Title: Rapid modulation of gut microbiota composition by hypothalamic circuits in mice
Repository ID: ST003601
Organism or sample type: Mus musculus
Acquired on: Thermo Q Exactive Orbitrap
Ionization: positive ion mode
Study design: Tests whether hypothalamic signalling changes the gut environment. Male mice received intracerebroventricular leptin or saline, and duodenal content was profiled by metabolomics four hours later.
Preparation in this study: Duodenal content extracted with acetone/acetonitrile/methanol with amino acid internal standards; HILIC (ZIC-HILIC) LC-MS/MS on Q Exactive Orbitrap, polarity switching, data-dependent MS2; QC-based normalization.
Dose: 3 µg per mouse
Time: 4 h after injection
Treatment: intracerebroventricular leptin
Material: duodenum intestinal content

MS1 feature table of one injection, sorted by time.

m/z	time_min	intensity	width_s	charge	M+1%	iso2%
217.1046	11.72	1.6e5	26	-	-	-
135.0028	11.72	1.5e5	16	-	-	-
216.9226	11.72	1.5e5	16	-	-	-
132.1130	11.72	1.5e5	19	-	-	-
90.9719	11.72	1.4e5	13	-	-	-
202.0063	11.72	1.4e5	13	-	-	-
269.9933	11.72	1.4e5	16	-	-	-
85.0671	11.72	1.1e5	32	-	-	-
175.9542	11.72	1.1e5	19	-	-	-
148.9354	11.72	9.8e4	16	-	-	-
175.1106	11.72	9.4e4	26	-	-	-
243.9417	11.72	8.9e4	19	-	-	-
209.9460	11.72	5.5e4	22	-	-	-
76.0392	11.77	1.7e6	13	-	-	-
231.1702	11.77	1.5e6	13	-	-	-
230.0957	11.77	1.2e6	13	-	-	-
64.0181	11.77	4.3e5	16	-	-	-
64.0188	11.77	2.0e5	16	-	-	-
92.0369	11.77	7.8e4	90	-	-	-
132.1432	11.77	5.1e4	29	-	-	-
347.0248	11.83	3.5e5	10	-	-	-
169.0583	11.83	3.4e5	10	-	-	-
325.0429	11.83	2.2e5	13	-	-	-
83.0407	11.83	1.9e5	70	-	-	-
342.0695	11.83	1.2e5	13	-	-	-
117.0659	11.88	1.1e6	10	-	-	-
79.0431	11.93	1.5e6	19	-	-	-
76.0413	11.93	4.7e5	16	-	-	-
66.0340	11.93	2.7e5	588	-	-	-
77.0364	11.93	2.6e5	19	-	-	-
114.0620	11.93	2.2e5	35	-	-	-
76.0571	11.93	1.8e5	19	-	-	-
76.0425	11.93	1.3e5	13	-	-	-
146.0601	11.93	7.8e4	96	-	-	-
100.0757	11.99	1.4e6	26	-	-	-
150.0138	11.99	8.0e5	13	-	-	-
191.1026	11.99	4.3e5	13	-	-	-
166.0534	11.99	2.4e5	10	-	-	-
183.1128	11.99	8.0e4	71	-	-	-
74.0601	12.04	1.5e6	16	-	-	-
110.0571	12.04	1.4e6	10	-	-	-
177.0247	12.04	1.3e6	13	-	-	-
79.9898	12.04	1.1e6	61	-	-	-
88.0393	12.04	5.4e5	52	-	-	-
116.0342	12.04	3.5e5	10	-	-	-
87.0553	12.04	2.9e5	13	-	-	-
83.0804	12.04	1.9e5	35	-	-	-
116.1069	12.04	1.6e5	23	-	-	-
387.2965	12.04	1.6e5	26	-	-	-
216.9848	12.04	1.5e5	19	-	-	-
345.1753	12.04	7.6e4	16	-	-	-
153.1022	12.04	7.3e4	116	-	-	-
83.0523	12.04	6.7e4	19	-	-	-
81.0642	12.04	6.2e4	119	-	-	-
402.1981	12.04	5.7e4	13	-	-	-
310.1132	12.04	4.6e4	32	-	-	-
95.0635	12.04	4.5e4	64	-	-	-
203.1027	12.09	1.4e6	10	-	-	-
77.0427	12.09	8.7e5	32	-	-	-
367.1433	12.09	6.8e5	13	1	15	-
139.0553	12.09	4.7e5	13	-	-	-
467.2976	12.09	3.6e5	10	-	-	-
250.0590	12.09	3.1e5	10	-	-	-
512.2579	12.09	3.1e5	10	-	-	-
173.0210	12.09	2.6e5	13	-	-	-
276.9964	12.09	2.4e5	10	-	-	-
219.0975	12.09	1.7e5	13	-	-	-
327.1661	12.09	1.2e5	13	-	-	-
178.0087	12.15	5.4e5	16	-	-	-
114.1277	12.15	1.4e5	19	-	-	-
166.0931	12.15	9.2e4	39	-	-	-
426.3208	12.15	5.8e4	19	-	-	-
171.1128	12.15	3.2e4	22	-	-	-
568.2914	12.20	5.0e5	13	1	27	-
244.1291	12.20	1.8e5	13	-	-	-
363.1873	12.20	1.5e5	16	-	-	-
245.9960	12.20	7.2e4	19	-	-	-
221.1132	12.25	4.7e5	13	-	-	-
158.9640	12.25	2.6e5	22	-	-	-
388.1726	12.25	2.1e5	13	-	-	-
120.1019	12.25	1.7e5	84	-	-	-
284.6489	12.25	1.6e5	13	-	-	-
138.0663	12.25	5.4e4	81	-	-	-
138.9953	12.25	5.1e4	58	-	-	-
100.0393	12.25	4.8e4	71	-	-	-
94.0620	12.31	1.7e6	10	-	-	-
100.0757	12.31	1.6e6	13	-	-	-
141.1135	12.31	1.5e6	13	-	-	-
146.0812	12.31	1.2e6	118	-	-	-
61.0399	12.31	1.1e6	16	-	-	-
130.1591	12.31	9.8e5	462	-	-	-
88.0757	12.31	8.1e5	38	-	-	-
79.0291	12.31	6.9e5	55	-	-	-
253.1215	12.31	4.6e5	16	-	-	-
132.0966	12.31	3.7e5	29	-	-	-
132.0654	12.31	3.1e5	26	-	-	-
90.0324	12.31	3.0e5	29	-	-	-
123.0971	12.31	2.7e5	23	-	-	-
114.0621	12.31	2.6e5	32	-	-	-
119.0834	12.31	2.4e5	13	-	-	-
150.0759	12.31	2.1e5	13	-	-	-
173.0784	12.31	1.8e5	87	-	-	-
132.1091	12.31	1.7e5	29	-	-	-
132.0610	12.31	1.5e5	26	-	-	-
152.0819	12.31	1.1e5	71	-	-	-
504.2811	12.31	9.8e4	19	-	-	-
126.0220	12.31	9.6e4	55	-	-	-
124.0758	12.31	9.4e4	116	-	-	-
148.9935	12.31	9.3e4	26	-	-	-
204.1231	12.31	9.3e4	71	-	-	-
160.1332	12.31	8.0e4	119	-	-	-
172.1331	12.31	7.4e4	45	-	-	-
165.1022	12.31	6.3e4	90	-	-	-
238.0992	12.31	4.5e4	64	-	-	-
167.1180	12.31	4.5e4	135	-	-	-
70.0653	12.36	9.0e5	26	-	-	-
87.0441	12.36	7.3e5	19	-	-	-
131.0815	12.36	4.9e5	16	-	-	-
91.0520	12.36	3.8e5	16	-	-	-
77.0913	12.36	3.1e5	16	-	-	-
437.1338	12.36	2.4e5	13	-	-	-
121.0811	12.36	2.0e5	23	-	-	-
92.1103	12.36	1.5e5	19	-	-	-
102.0663	12.36	1.4e5	35	-	-	-
148.0427	12.36	1.3e5	35	-	-	-
105.0699	12.36	1.2e5	64	-	-	-
82.0527	12.36	9.0e4	183	-	-	-
117.0677	12.36	8.1e4	42	-	-	-
156.1019	12.36	7.1e4	32	-	-	-
68.0497	12.36	5.9e4	119	-	-	-
178.9927	12.36	5.7e4	16	-	-	-
173.1285	12.36	4.9e4	58	-	-	-
127.1228	12.36	4.0e4	19	-	-	-
239.1487	12.36	4.0e4	26	-	-	-
80.9480	12.42	4.8e4	26	-	-	-
324.2894	12.42	4.7e4	93	-	-	-
107.9669	12.47	2.6e5	26	-	-	-
605.3652	12.47	2.3e5	13	-	-	-
247.1651	12.47	2.2e5	16	-	-	-
205.0819	12.47	2.1e5	29	-	-	-
142.0862	12.47	1.9e5	39	-	-	-
229.1183	12.47	9.3e4	16	-	-	-
125.1074	12.47	8.8e4	174	-	-	-
75.0757	12.47	8.5e4	35	-	-	-
185.1285	12.47	8.0e4	96	-	-	-
117.1023	12.47	6.6e4	84	-	-	-
155.0687	12.47	6.5e4	67	-	-	-
130.0611	12.47	6.3e4	119	-	-	-
168.0903	12.47	6.3e4	26	-	-	-
175.9543	12.47	6.2e4	19	-	-	-
181.0720	12.47	5.6e4	68	-	-	-
116.0372	12.47	5.5e4	42	-	-	-
131.0493	12.47	5.1e4	48	-	-	-
137.1073	12.47	4.5e4	45	-	-	-
146.0812	12.52	1.6e6	35	1	5	-
177.0870	12.52	1.4e6	16	1	7	-
141.1135	12.52	1.3e6	35	-	-	-
170.0924	12.52	1.3e6	35	1	9	-
137.0458	12.52	1.2e6	71	-	-	-
122.0964	12.52	1.1e6	100	1	10	-
136.0618	12.52	1.0e6	87	-	-	-
102.0550	12.52	8.3e5	42	-	-	-
61.0287	12.52	5.3e5	13	-	-	-
132.0657	12.52	5.3e5	39	-	-	-
76.0758	12.52	3.8e5	48	-	-	-
164.0918	12.52	3.3e5	48	-	-	-
134.0812	12.52	3.2e5	48	-	-	-
111.0554	12.52	2.8e5	26	-	-	-
112.0871	12.52	1.9e5	32	-	-	-
122.0681	12.52	1.7e5	23	-	-	-
89.1074	12.52	1.7e5	23	-	-	-
230.1134	12.52	1.6e5	10	-	-	-
75.0572	12.52	1.5e5	13	-	-	-
190.1074	12.52	1.5e5	26	-	-	-
106.0686	12.52	1.3e5	90	-	-	-
96.0444	12.52	1.3e5	74	-	-	-
89.0709	12.52	1.3e5	39	-	-	-
128.1070	12.52	1.2e5	877	-	-	-
302.0634	12.52	1.2e5	26	-	-	-
160.0969	12.52	1.2e5	55	-	-	-
123.0917	12.52	1.1e5	32	-	-	-
97.0761	12.52	1.1e5	61	-	-	-
118.0652	12.52	1.1e5	64	-	-	-
155.0815	12.52	1.1e5	58	-	-	-
306.1293	12.52	1.0e5	35	-	-	-
153.0658	12.52	1.0e5	148	-	-	-
143.1180	12.52	9.0e4	35	-	-	-
103.0543	12.52	8.5e4	39	-	-	-
407.2648	12.52	8.0e4	22	-	-	-
145.0971	12.52	8.0e4	42	-	-	-
109.0761	12.52	7.8e4	64	-	-	-
131.1204	12.52	7.6e4	96	-	-	-
786.5991	12.52	7.1e4	61	1	58	-
186.0762	12.52	7.0e4	29	-	-	-
175.1164	12.52	5.6e4	48	-	-	-
388.2536	12.52	5.6e4	87	-	-	-
110.0714	12.52	5.2e4	35	-	-	-
115.0503	12.52	5.0e4	67	-	-	-
432.2801	12.52	4.9e4	48	-	-	-
300.2012	12.52	4.7e4	45	-	-	-
